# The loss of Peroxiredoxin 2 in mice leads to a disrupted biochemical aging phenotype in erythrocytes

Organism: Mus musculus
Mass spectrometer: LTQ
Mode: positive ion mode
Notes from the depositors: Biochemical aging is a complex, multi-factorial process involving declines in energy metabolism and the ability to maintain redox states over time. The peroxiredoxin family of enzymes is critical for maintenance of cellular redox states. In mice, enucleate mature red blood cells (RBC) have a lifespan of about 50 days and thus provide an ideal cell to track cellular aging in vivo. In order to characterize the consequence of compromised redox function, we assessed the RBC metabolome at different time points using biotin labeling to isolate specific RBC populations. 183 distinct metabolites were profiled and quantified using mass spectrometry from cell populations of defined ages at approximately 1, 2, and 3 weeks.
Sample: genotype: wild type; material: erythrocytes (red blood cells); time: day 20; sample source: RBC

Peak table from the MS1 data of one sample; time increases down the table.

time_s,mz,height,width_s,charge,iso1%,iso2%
376,224.0,5.7e4,27,-,-,-
376,772.5,3.8e4,3,-,-,-
376,540.2,3.8e4,3,-,-,-
376,414.2,3.3e4,2,-,-,-
376,382.3,3.0e4,12,-,-,-
376,496.2,2.7e4,3,-,-,-
376,333.0,2.6e4,2,-,-,-
376,530.3,2.5e4,5,-,-,-
376,446.9,2.5e4,3,-,-,-
376,262.1,2.5e4,5,-,-,-
376,379.4,2.3e4,8,-,-,-
376,458.1,2.1e4,5,-,-,-
376,738.3,2.0e4,2,-,-,-
376,517.3,1.9e4,4,-,-,-
376,346.2,1.8e4,3,-,-,-
376,460.3,1.7e4,2,-,-,-
376,448.3,1.6e4,4,-,-,-
377,163.1,8.7e4,26,-,-,-
377,836.2,6.5e4,2,-,-,-
377,304.0,5.9e4,3,-,-,-
377,337.3,3.6e4,3,-,-,-
377,450.3,3.5e4,9,-,-,-
377,317.7,3.4e4,4,-,-,-
377,319.2,2.7e4,5,-,-,-
377,289.1,2.3e4,8,-,-,-
377,327.0,2.1e4,4,-,-,-
377,281.0,2.0e4,2,-,-,-
377,882.1,2.0e4,4,-,-,-
377,415.3,2.0e4,2,-,-,-
377,634.5,2.0e4,2,-,-,-
377,538.1,1.7e4,2,-,-,-
377,753.9,1.7e4,4,-,-,-
377,480.0,1.6e4,5,-,-,-
377,652.1,1.3e4,3,-,-,-
377,692.9,1.3e4,2,-,-,-
377,743.3,1.3e4,4,-,-,-
377,770.4,1.1e4,2,-,-,-
377,792.3,5.6e4,2,1,37,-
377,322.1,3.1e4,9,-,-,-
377,272.2,3.1e4,10,-,-,-
377,399.8,2.6e4,1,-,-,-
377,333.9,2.5e4,14,-,-,-
377,476.0,2.4e4,4,-,-,-
377,380.3,2.3e4,4,-,-,-
377,374.4,2.1e4,4,-,-,-
377,658.3,1.9e4,2,-,-,-
377,879.5,1.7e4,3,-,-,-
377,511.4,1.6e4,2,-,-,-
377,702.2,1.6e4,2,-,-,-
377,545.4,1.5e4,2,-,-,-
377,586.1,1.5e4,2,-,-,-
377,553.7,1.3e4,4,-,-,-
377,810.0,6.0e4,5,-,-,-
377,328.8,4.0e4,2,-,-,-
377,453.3,3.8e4,3,-,-,-
377,447.4,3.6e4,2,-,-,-
377,489.5,2.1e4,4,-,-,-
377,238.1,1.7e4,3,-,-,-
377,463.6,1.7e4,3,-,-,-
377,491.0,1.6e4,2,-,-,-
377,429.3,1.4e4,2,-,-,-
377,600.9,1.2e4,2,-,-,-
377,451.6,1.2e4,1,-,-,-
378,239.1,2.9e4,15,-,-,-
378,311.1,2.1e4,4,-,-,-
378,282.1,1.8e4,11,-,-,-
378,113.2,1.5e4,2,-,-,-
378,327.8,1.4e4,2,-,-,-
378,504.5,1.4e4,2,-,-,-
378,203.0,8.9e4,22,-,-,-
378,241.2,2.4e4,21,-,-,-
378,332.8,2.4e4,2,-,-,-
378,276.0,1.7e4,6,-,-,-
379,218.1,3.4e4,22,-,-,-
379,216.1,2.5e4,16,-,-,-
379,506.8,1.5e4,2,-,-,-
379,342.5,1.3e4,4,-,-,-
379,366.5,1.3e4,4,-,-,-
379,524.6,1.2e4,2,-,-,-
379,229.1,6.3e4,3,-,-,-
379,246.1,6.0e4,5,-,-,-
379,325.3,3.7e4,18,-,-,-
379,319.9,3.2e4,2,-,-,-
379,215.1,3.1e4,9,-,-,-
379,292.1,2.3e4,11,-,-,-
379,243.1,2.2e4,7,-,-,-
379,339.9,1.6e4,3,-,-,-
379,192.0,3.7e4,24,-,-,-
379,188.0,3.5e4,21,-,-,-
379,245.1,3.0e4,15,-,-,-
379,227.0,2.7e4,10,-,-,-
380,230.1,2.9e4,6,-,-,-
380,228.1,2.7e4,6,-,-,-
380,339.1,1.7e4,10,-,-,-
380,482.7,1.6e4,2,-,-,-
380,172.1,8.9e4,5,-,-,-
380,202.0,7.9e4,18,-,-,-
380,408.8,3.7e4,4,-,-,-
380,231.1,2.7e4,9,-,-,-
380,363.2,2.1e4,7,-,-,-
380,386.4,1.4e4,3,-,-,-
380,516.8,1.2e4,3,-,-,-
381,183.1,4.6e4,40,-,-,-
381,212.0,3.3e4,19,-,-,-
381,806.8,2.0e4,6,-,-,-
381,468.8,1.8e4,9,-,-,-
381,126.2,1.7e4,23,-,-,-
381,352.2,1.3e4,2,-,-,-
381,331.3,1.3e4,2,-,-,-
381,124.1,8.4e4,41,-,-,-
381,171.2,7.1e4,10,-,-,-
381,329.8,3.2e4,11,-,-,-
381,162.1,3.0e4,29,-,-,-
381,214.2,2.7e4,16,-,-,-
381,287.1,2.6e4,15,-,-,-
381,285.1,2.5e4,13,-,-,-
381,403.2,2.1e4,3,-,-,-
381,277.2,1.7e4,3,-,-,-
381,370.4,1.6e4,18,-,-,-
381,422.8,1.5e4,5,-,-,-
381,390.3,1.2e4,2,-,-,-
381,170.1,4.6e4,29,-,-,-
381,233.1,2.8e4,15,-,-,-
381,255.1,2.7e4,9,-,-,-
381,314.0,2.3e4,6,-,-,-
381,329.1,2.3e4,2,-,-,-
381,363.8,2.0e4,9,-,-,-
381,263.0,1.7e4,8,-,-,-
381,340.2,1.6e4,6,-,-,-
381,346.9,1.4e4,5,-,-,-
382,805.0,6.8e4,5,-,-,-
382,158.2,2.0e4,33,-,-,-
382,368.9,2.0e4,3,-,-,-
382,281.1,1.9e4,4,-,-,-
382,399.2,1.6e4,6,-,-,-
382,406.2,1.2e4,2,-,-,-
382,256.1,2.9e4,11,-,-,-
382,318.0,2.1e4,5,-,-,-
383,140.2,1.7e4,29,-,-,-
383,410.1,6.3e4,4,-,-,-
383,220.0,3.2e4,18,-,-,-
383,300.0,2.1e4,9,-,-,-
383,200.0,8.3e4,19,-,-,-
383,136.1,6.3e4,21,-,-,-
383,259.8,4.7e4,18,-,-,-
383,409.1,2.5e4,6,-,-,-
384,309.0,3.3e4,9,-,-,-
384,222.0,2.7e4,32,-,-,-
384,412.5,2.6e4,5,-,-,-
384,309.9,2.4e4,6,-,-,-
384,316.0,2.3e4,2,-,-,-
384,248.1,1.6e4,9,-,-,-
384,299.0,3.0e4,19,-,-,-
384,134.2,2.4e4,21,-,-,-
384,496.7,1.1e4,9,-,-,-
385,482.8,1.7e4,28,-,-,-
385,301.0,1.7e4,7,-,-,-
385,375.3,1.2e4,5,-,-,-
385,298.0,4.0e4,10,-,-,-
385,210.9,3.9e4,32,-,-,-
385,318.8,1.3e4,3,-,-,-
386,281.2,1.4e4,2,-,-,-
386,257.1,2.8e4,15,-,-,-
386,804.3,2.5e4,5,-,-,-
386,315.1,1.6e4,6,-,-,-
387,526.2,3.9e4,11,-,-,-
387,247.1,2.1e4,25,-,-,-
387,399.4,1.2e4,4,-,-,-
387,150.1,8.2e4,35,-,-,-
387,160.1,2.0e4,20,-,-,-
388,805.8,3.2e4,5,-,-,-
388,369.3,3.2e4,20,-,-,-
388,233.1,2.0e4,7,-,-,-
388,293.5,1.1e4,3,-,-,-
389,409.3,2.2e4,5,-,-,-
389,540.1,1.7e4,7,-,-,-
390,375.4,1.4e4,9,-,-,-
391,804.0,1.1e4,2,-,-,-
391,806.5,1.7e4,9,-,-,-
392,806.0,1.8e4,3,-,-,-
393,408.8,1.4e4,5,-,-,-
393,606.8,1.2e4,4,1,27,14
394,142.2,1.4e4,24,-,-,-
394,127.2,6.0e4,29,-,-,-
394,411.8,4.2e4,3,-,-,-
395,804.6,1.5e4,1,-,-,-
396,409.8,1.4e4,4,-,-,-
397,410.5,1.8e4,3,-,-,-
399,804.7,1.5e4,3,-,-,-
399,209.2,3.8e4,14,-,-,-
400,410.1,1.4e4,5,-,-,-
401,805.7,1.6e4,6,-,-,-
404,410.6,1.8e4,6,-,-,-
404,805.2,1.2e4,3,1,80,-
405,123.1,9.0e4,3,-,-,-
405,145.1,2.9e4,39,-,-,-
405,117.1,2.8e4,42,-,-,-
405,144.2,1.9e4,21,-,-,-
405,128.2,1.8e4,5,-,-,-
405,113.2,1.7e4,37,-,-,-
405,147.1,9.2e4,8,-,-,-
405,394.4,7.9e4,3,-,-,-
405,105.1,5.5e4,15,-,-,-
405,104.1,4.5e4,3,-,-,-
405,106.2,4.5e4,2,-,-,-
405,131.1,3.9e4,18,-,-,-
405,120.1,3.7e4,6,-,-,-
405,138.2,3.5e4,39,-,-,-
405,146.1,3.0e4,5,-,-,-
405,122.2,2.7e4,5,-,-,-
405,116.2,2.4e4,42,-,-,-
405,118.2,2.1e4,29,-,-,-
405,132.1,2.0e4,29,-,-,-
410,410.5,1.7e4,4,-,-,-
410,805.6,1.4e4,11,1,55,-
412,259.2,1.2e4,7,-,-,-
414,411.0,2.2e4,12,-,-,-
414,371.0,1.2e4,4,-,-,-
415,411.9,1.5e4,5,-,-,-
415,410.1,1.3e4,2,-,-,-
415,259.9,1.2e4,19,-,-,-
417,370.5,1.2e4,3,-,-,-
419,410.4,1.6e4,6,-,-,-
420,106.1,2.9e4,3,-,-,-
422,370.8,1.4e4,7,-,-,-
424,410.0,1.3e4,18,-,-,-
425,411.1,2.4e4,4,-,-,-
430,409.6,1.3e4,4,-,-,-
432,371.1,1.3e4,12,-,-,-
432,805.5,1.3e4,8,-,-,-
433,147.1,6.0e4,3,-,-,-
433,411.6,4.1e4,9,1,24,-
433,106.1,1.7e4,3,-,-,-
436,410.9,3.3e4,4,-,-,-
436,804.9,1.6e4,8,-,-,-
436,370.8,1.3e4,4,-,-,-
440,408.7,1.1e4,7,-,-,-
441,805.7,1.9e4,4,-,-,-
444,410.2,1.4e4,5,-,-,-
445,411.9,2.4e4,4,-,-,-
